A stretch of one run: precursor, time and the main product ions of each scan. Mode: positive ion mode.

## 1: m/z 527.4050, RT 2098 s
# above 30% of base peak
133.0877 327.1973 377.2104 384.2340 503.2942 509.3901 524.5024 525.4118
# 10-30%
107.0651 309.2035 311.1963 333.1936 341.3465 371.2145 385.3625 421.2473 445.2812 470.3752 480.3552 481.2481 504.2928 507.4268

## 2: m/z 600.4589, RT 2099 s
# above 30% of base peak
600.4528
# below 10%
102.1188 127.0321 331.2814 415.2534 415.3916 583.4402 584.4358 597.4648 597.5911 598.5193

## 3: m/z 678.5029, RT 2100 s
# above 30% of base peak
678.4976
# below 10%
111.0415 127.0371 271.1429 283.2571 287.1412 312.3191 331.1781 369.3551 425.2158 465.2320 473.3418 551.3566 591.3748 607.3951 663.4614 674.5342 675.6605 676.5295 676.7664

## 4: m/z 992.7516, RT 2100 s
# above 30% of base peak
992.7433
# below 10%
117.0894 129.0871 133.0927 289.2447 354.2152 384.3278 384.6678 385.3705 487.3289 555.1429 561.9413 619.4412 659.3436 718.5041 750.0457 835.1011 870.7510 975.6711 976.7123 977.6817 988.8380

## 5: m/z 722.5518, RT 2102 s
# above 30% of base peak
283.3068 303.1322 312.3209 331.1596 341.3368 342.3436 347.1803 349.2555 369.3720 371.2289 375.1971 399.3871 407.2935 635.4153 636.4269 679.4622 707.5859 719.5882 720.5191
# 10-30%
409.2711 413.3693 661.4285

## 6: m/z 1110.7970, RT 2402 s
# above 30% of base peak
430.9117 566.8864 838.8380
# 10-30%
702.8614
# below 10%
158.9627 294.9402 431.9120 432.9178 471.9324 567.9025 607.9127 703.8615 743.8910 839.8344 840.8401 974.8069 975.7943

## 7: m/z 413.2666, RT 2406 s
# above 30% of base peak
301.1417
# 10-30%
117.0187 117.1125 279.1798 302.1268 302.9704 323.1467 325.2781 335.9714 337.2528 395.3177 410.9631 411.3359
# below 10%
120.0239 301.8686 364.9406 372.1210 380.1575

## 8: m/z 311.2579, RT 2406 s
# above 30% of base peak
311.2586
# below 10%
179.8517 217.0814 271.2919 275.2176 279.0859 308.9288

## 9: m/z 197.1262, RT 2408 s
# above 30% of base peak
91.0509 95.0755 97.0212 98.0555 99.0992 105.0656 109.0568 112.0247 113.0873 117.0699 131.0750 156.0728
# 10-30%
108.0447 125.0524 153.0784
# below 10%
193.9382

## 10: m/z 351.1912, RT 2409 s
# above 30% of base peak
351.1936
# 10-30%
349.2112
# below 10%
96.0386 98.0547 110.0555 151.1015 249.0938 273.0984 317.0765 333.2933 348.8339

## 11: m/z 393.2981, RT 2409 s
# above 30% of base peak
351.1948 393.2967
# 10-30%
149.0213 352.1862
# below 10%
107.0102 121.0265 122.0281 123.0304 133.0875 150.0273 184.1301 259.1598 266.1807 276.0826 281.1638 289.1828 311.2472 312.2259 317.2015 342.8277 360.8437 391.3103

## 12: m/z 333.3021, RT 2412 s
# above 30% of base peak
95.0887 121.0987 163.9660 291.2985 315.2052 319.2825 331.2210
# below 10%
329.8054 331.3815

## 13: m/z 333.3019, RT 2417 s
# above 30% of base peak
105.0630 106.0052 107.0799 137.0559 278.1993 286.2450 289.9614 295.9026 315.2006 319.2731 331.2026
# 10-30%
181.9077 274.1631

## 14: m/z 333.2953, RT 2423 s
# above 30% of base peak
331.2155
# 10-30%
94.0629 95.0520 110.0517 130.1649 247.1515 269.9789 289.1306 301.0744 301.1616 308.3438 310.9659
# below 10%
77.0140 257.0370 297.6921 303.7106 318.9940

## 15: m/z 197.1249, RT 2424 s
# above 30% of base peak
98.0562 98.9964 103.0492 104.0483 107.0479 109.0606 111.0391 122.0560 123.0366 127.0459 154.0643 155.0520
# 10-30%
105.0649 124.1108
# below 10%
103.1176

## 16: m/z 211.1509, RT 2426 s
# above 30% of base peak
97.0601 98.0562 115.0528
# 10-30%
91.0459 95.0586 105.0684 106.0573 107.0904 108.0751 109.0949 114.0912 125.0736 140.0505 142.0638 155.0495 156.1537 167.0652
# below 10%
93.0537 116.0513 117.0618 119.0847 123.0887

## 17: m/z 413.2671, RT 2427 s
# above 30% of base peak
301.1441 413.2636
# below 10%
125.0536 259.0663 260.0475 277.1750 280.2675 283.0708 288.1696 297.9490 299.6809 302.1824 312.0214 331.1388 335.2901 342.1506 342.2820 359.8625 374.0035 381.0516 390.2017 390.9914

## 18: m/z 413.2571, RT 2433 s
# above 30% of base peak
301.1366 413.2592
# 10-30%
350.2667
# below 10%
105.0720 120.0437 150.0598 250.1422 271.1882 275.1092 279.1953 292.0779 297.2236 302.1367 302.2913 309.2161 321.2619 326.0867 340.1181 369.1758 376.2585 395.2851 396.3196

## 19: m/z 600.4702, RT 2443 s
# above 30% of base peak
292.1104 331.1650 338.0453 361.0400 366.2869 372.1737 393.2964 398.0573 402.0388 406.1376 447.1679 450.0034 489.1916
# 10-30%
275.1487 312.1060 352.1945 394.0782 424.9292 443.0036 487.2083 564.1130 579.7084

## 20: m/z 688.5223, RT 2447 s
# above 30% of base peak
96.9270 164.9201 278.2257 297.2451 298.2475 301.9502 311.9642 314.9076 319.9689 341.0589 350.9354 359.0106 364.0570 372.0828 391.2683 405.9634 407.8987 413.2710 419.9944 479.9784 528.0371 574.2015

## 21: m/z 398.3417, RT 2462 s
# above 30% of base peak
398.3395
# 10-30%
98.0892
# below 10%
111.0346 170.0329 281.1325 283.9260 301.1461 318.1722 320.9973 338.9864 348.8355 356.0528 379.1664 386.9311 396.3257

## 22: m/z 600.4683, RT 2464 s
# above 30% of base peak
257.0896 265.2050 293.1299 303.8110 314.9042 327.2404 332.9261 333.2886 336.0327 337.9867 352.9538 362.3179 365.0775 372.1550 389.0053 393.2825 413.2668 446.0707 462.8694 511.9770 521.2047 532.2299

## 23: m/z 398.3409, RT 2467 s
# above 30% of base peak
398.3388
# 10-30%
96.0676 285.1281 298.2447 378.0406 378.1763 396.2974
# below 10%
98.0959 105.0604 279.1507 292.0226 301.1445 321.2505 324.2042 339.2773 380.0940 383.3069 396.1619

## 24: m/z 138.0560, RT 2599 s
# above 30% of base peak
120.0389 121.0457
# 10-30%
66.8658

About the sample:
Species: Streptomyces
MS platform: micrOTOF-Q II
Insecticidal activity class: A
Material: bacterial culture extract
Method: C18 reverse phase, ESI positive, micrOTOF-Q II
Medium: A1 liquid medium
Extract: ethyl acetate
Data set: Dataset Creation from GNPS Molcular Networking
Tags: Marine, Bacteria
